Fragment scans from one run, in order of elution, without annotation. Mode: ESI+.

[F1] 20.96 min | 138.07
68.927:206 81.039:41 82.065:139 95.963:867 96.914:999 109.150:82 110.040:772 110.934:145 114.949:40 120.015:267 121.063:224 123.114:24

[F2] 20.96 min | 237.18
96.979:29 108.991:27 110.069:23 122.975:44 135.129:44 136.982:32 145.128:62 149.105:50 153.007:24 161.093:37 165.062:32 167.032:61 173.082:28 177.093:128 177.919:53 179.132:65 181.097:97 191.193:148 192.125:56 194.225:44 195.060:117 195.926:21 201.122:114 206.050:45 209.048:147 219.126:999 220.045:79 222.188:28

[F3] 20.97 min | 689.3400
311.227:71 357.311:71 398.393:121 429.412:88 432.347:53 447.485:48 457.349:79 474.050:65 477.345:48 514.036:45 539.308:57 561.040:250 562.000:151 562.700:114 573.267:76 582.174:49 586.402:45 590.324:47 616.329:92 629.116:51 631.174:200 645.170:162 645.725:62 653.087:210 656.924:61 670.525:371 671.160:999 672.057:225

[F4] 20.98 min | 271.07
104.949:80 129.128:39 131.000:269 139.090:42 144.947:401 149.161:43 152.902:553 157.067:152 165.056:65 167.063:39 177.037:84 180.982:142 192.974:66 199.136:186 207.127:66 211.147:77 213.164:38 215.069:183 216.989:294 225.184:92 227.148:55 228.099:43 228.969:56 235.100:615 243.094:48 252.174:103 253.110:999 254.203:109

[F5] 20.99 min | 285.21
161.042:33 175.172:21 187.080:32 197.200:36 211.149:25 223.085:27 225.110:81 229.141:55 231.108:66 235.188:76 239.058:104 240.124:29 243.168:36 249.059:145 251.047:40 253.171:51 257.163:43 267.081:999 268.013:60

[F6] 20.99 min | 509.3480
237.291:23 255.084:999 257.224:20 363.250:31 381.325:47 382.360:28 393.118:24 419.239:28 421.253:23 423.375:27 427.905:21 435.367:28 441.408:27 444.884:35 448.059:26 449.311:37 451.198:37 463.914:38 465.153:113 472.976:118 473.902:78 477.133:43 478.363:34 481.046:40 490.692:54 491.258:377 492.326:69 500.671:22

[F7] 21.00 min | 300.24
172.188:33 183.093:29 199.145:41 202.136:35 202.999:43 212.206:38 216.159:40 224.125:33 226.079:37 227.233:37 232.140:56 237.072:37 238.198:62 239.056:54 240.102:310 240.957:91 254.061:230 255.171:735 256.150:64 258.276:61 264.245:125 269.227:39 272.104:191 281.130:56 282.095:999 283.103:412 285.109:82 286.060:32

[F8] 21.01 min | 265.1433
99.019:68 134.992:62 137.047:20 149.010:999 166.966:311 189.106:21 190.989:80 195.062:25 205.179:51 209.039:89 219.161:76 221.152:44 223.034:34 229.032:38 237.167:88 247.082:439 248.067:48

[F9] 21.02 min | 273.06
104.963:69 131.029:405 143.085:65 145.041:553 155.003:733 157.060:177 171.161:76 176.932:59 180.967:271 193.060:85 194.983:64 199.002:326 199.952:67 213.169:124 214.081:69 215.036:70 217.077:253 219.126:151 227.159:146 228.247:71 229.179:58 231.202:145 235.237:297 237.088:318 245.045:131 254.129:207 255.006:999 256.132:84

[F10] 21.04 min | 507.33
165.065:28 205.170:33 235.049:67 237.009:22 241.162:24 251.178:26 253.018:104 255.078:344 298.226:22 322.915:28 361.117:67 379.091:67 380.255:73 427.200:30 434.438:33 447.343:97 461.290:20 462.123:23 463.249:116 464.185:31 466.139:21 470.996:61 475.099:46 477.571:20 488.986:999 489.696:87 490.257:59 497.809:43

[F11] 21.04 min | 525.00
255.086:44 396.655:81 397.393:79 398.188:74 417.322:49 433.204:38 439.369:50 442.138:62 443.094:74 451.113:38 460.240:40 461.111:151 462.272:55 463.216:46 465.083:43 466.202:45 467.236:70 471.055:56 479.078:132 480.295:90 481.410:157 488.213:53 489.052:342 494.743:45 497.683:58 506.220:276 506.956:999 509.994:250

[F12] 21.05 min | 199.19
66.894:56 69.892:54 80.879:56 81.961:88 92.940:87 96.110:52 97.128:73 97.954:106 99.921:64 107.103:79 115.120:66 122.020:154 125.024:150 126.113:64 128.166:49 135.073:120 139.070:68 141.979:81 143.076:221 157.053:245 158.057:86 163.118:124 167.170:125 171.086:459 171.908:59 176.811:84 181.117:999 182.084:169

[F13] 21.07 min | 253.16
100.962:550 105.062:27 106.944:63 119.030:44 120.947:119 125.007:61 133.120:66 135.024:120 147.056:275 149.065:160 153.065:45 161.204:72 163.074:110 165.126:30 169.143:34 177.146:263 181.066:57 183.090:33 191.123:109 193.158:44 196.989:167 201.030:52 203.109:999 204.039:69 207.092:79 211.059:29 225.096:47 235.143:473

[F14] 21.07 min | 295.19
151.158:23 179.110:37 191.079:26 207.185:45 209.101:44 211.020:40 221.106:93 223.168:30 233.158:28 235.156:59 236.947:31 239.076:539 249.079:146 250.228:35 251.081:61 253.045:118 253.942:35 259.018:121 262.946:62 267.164:98 276.149:35 277.033:999 278.164:112 279.094:20

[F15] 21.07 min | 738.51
297.116:75 332.206:125 376.921:95 392.397:201 408.135:318 418.216:202 448.122:187 456.393:130 503.529:113 505.483:89 545.539:361 550.503:104 582.628:211 596.045:96 598.949:86 621.613:147 623.476:141 641.112:123 661.289:87 666.446:315 678.162:109 683.977:249 694.178:576 697.575:162 703.107:272 719.881:999 720.426:298 721.597:453

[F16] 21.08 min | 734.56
331.221:189 363.278:367 402.431:170 493.187:233 498.054:71 526.282:110 559.543:570 563.447:148 588.883:67 606.509:206 607.403:254 613.818:177 629.322:197 634.254:197 635.166:197 654.859:214 663.294:68 664.281:109 670.370:84 680.887:314 686.143:192 689.216:453 690.724:194 698.405:346 699.380:412 716.231:999 717.065:667 718.030:121

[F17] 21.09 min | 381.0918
119.017:26 153.016:24 179.150:64 189.088:43 217.116:57 235.134:92 253.185:44 254.075:33 278.969:142 293.054:21 306.870:114 308.936:208 317.046:42 321.195:27 335.193:77 337.240:25 345.070:77 349.034:27 362.177:49 362.985:999 364.175:28

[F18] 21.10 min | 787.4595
268.112:39 362.042:116 375.194:37 427.194:41 433.084:42 503.166:68 555.274:38 579.476:45 598.037:51 640.054:59 646.388:114 649.147:36 651.305:52 659.085:25 685.238:88 688.862:32 699.576:43 705.424:218 706.372:37 711.129:61 715.370:31 725.109:133 725.719:67 743.034:44 751.153:176 751.963:73 759.515:73 769.346:999

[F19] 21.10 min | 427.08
129.041:77 268.984:115 273.241:100 274.311:48 281.314:73 284.066:50 285.211:92 287.128:90 299.166:354 299.966:176 347.137:59 363.204:209 364.274:105 367.159:63 368.254:61 369.110:236 371.089:117 372.187:44 373.127:45 381.061:331 382.121:133 383.275:141 390.935:305 395.185:71 398.102:72 408.292:475 409.181:999 417.507:51

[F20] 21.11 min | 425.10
283.216:218 298.099:999 337.379:25 364.415:24 379.183:28 381.221:56 389.145:46 406.262:56 407.100:219

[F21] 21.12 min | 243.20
183.134:23 189.148:90 201.192:29 207.119:570 215.046:47 222.153:28 225.005:999 226.016:26

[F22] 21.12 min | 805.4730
265.244:590 267.113:208 291.364:304 326.987:184 361.239:276 368.125:218 407.660:446 457.215:310 553.357:184 604.881:189 607.147:335 615.005:252 625.127:218 655.070:291 683.524:443 707.316:618 711.284:282 739.152:718 743.249:563 745.691:180 747.427:513 759.871:182 760.866:267 769.217:433 773.339:322 777.268:635 786.977:999 789.226:353

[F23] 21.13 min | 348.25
129.008:20 174.204:100 192.192:25 214.199:68 288.054:22 329.207:147 330.126:999 331.133:32

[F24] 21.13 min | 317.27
161.047:27 175.142:27 215.232:25 217.124:36 224.185:22 227.119:20 232.070:37 233.190:26 237.129:22 239.227:24 243.079:27 245.161:28 247.068:24 253.200:53 257.265:64 258.113:31 259.235:21 260.976:83 267.103:21 271.210:222 273.287:58 274.269:24 274.997:31 281.010:123 285.087:29 289.206:42 299.033:999 300.148:42

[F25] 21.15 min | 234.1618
80.945:60 82.969:42 93.037:22 94.936:43 96.962:63 100.023:33 107.011:81 109.011:44 111.022:56 113.977:48 120.964:69 123.034:43 125.029:41 127.985:50 134.951:63 139.045:28 142.033:39 163.063:999 181.077:650 192.229:21 198.155:914 216.012:65

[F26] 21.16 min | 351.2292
183.133:26 215.100:101 233.117:207 251.136:154 279.171:235 287.045:98 291.228:24 292.961:33 297.119:809 305.060:37 315.017:60 333.027:999 334.066:21

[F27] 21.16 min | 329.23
95.007:97 109.083:281 110.941:52 122.954:40 128.931:895 159.115:97 165.150:58 183.067:872 189.060:62 201.075:266 202.000:256 243.113:42 249.091:39 255.283:41 257.004:37 266.219:58 266.988:41 269.152:43 271.077:48 273.004:41 283.105:169 284.975:41 286.267:44 287.111:62 293.072:219 301.118:148 311.104:999 311.905:62

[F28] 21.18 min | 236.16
80.924:59 82.941:30 93.114:23 94.976:47 96.952:60 100.067:28 107.051:98 109.070:39 110.966:53 114.038:56 121.032:74 123.072:51 124.963:54 128.130:49 135.092:40 139.054:25 142.117:43 163.151:999 180.136:32 181.155:731 198.168:973 200.139:36 218.062:80

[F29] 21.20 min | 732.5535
405.347:222 471.760:146 476.815:191 486.204:90 488.362:136 504.298:225 544.389:190 558.810:256 564.423:151 577.535:109 586.322:306 589.117:92 601.225:258 605.151:312 606.488:137 650.307:171 651.927:206 652.702:390 657.336:163 670.328:90 672.200:84 684.452:121 696.453:359 701.206:123 713.446:142 714.047:999 715.088:703 715.705:125

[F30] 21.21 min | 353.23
215.095:170 226.093:34 233.135:247 251.109:147 279.181:290 280.110:26 289.058:127 296.192:77 297.097:910 298.133:66 299.092:62 307.208:35 317.098:44 334.140:71 335.087:999

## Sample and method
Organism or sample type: Spheciospongia vesparium
Instrument: 7T LTQ FT Ultra, Thermo Fisher Scientific
Study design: Dissolved organic matter in reef seawater was profiled to test how sponge metabolism changes its composition. Seawater entering (inhalant) and exiting (exhalent) two Caribbean sponge species was compared with off reef seawater.
Sample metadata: setting: near-shore hard bottom reef; treatment: exhalent seawater; method: reverse phase LC, positive ESI, FT-ICR; material: seawater dissolved organic matter extract
Project: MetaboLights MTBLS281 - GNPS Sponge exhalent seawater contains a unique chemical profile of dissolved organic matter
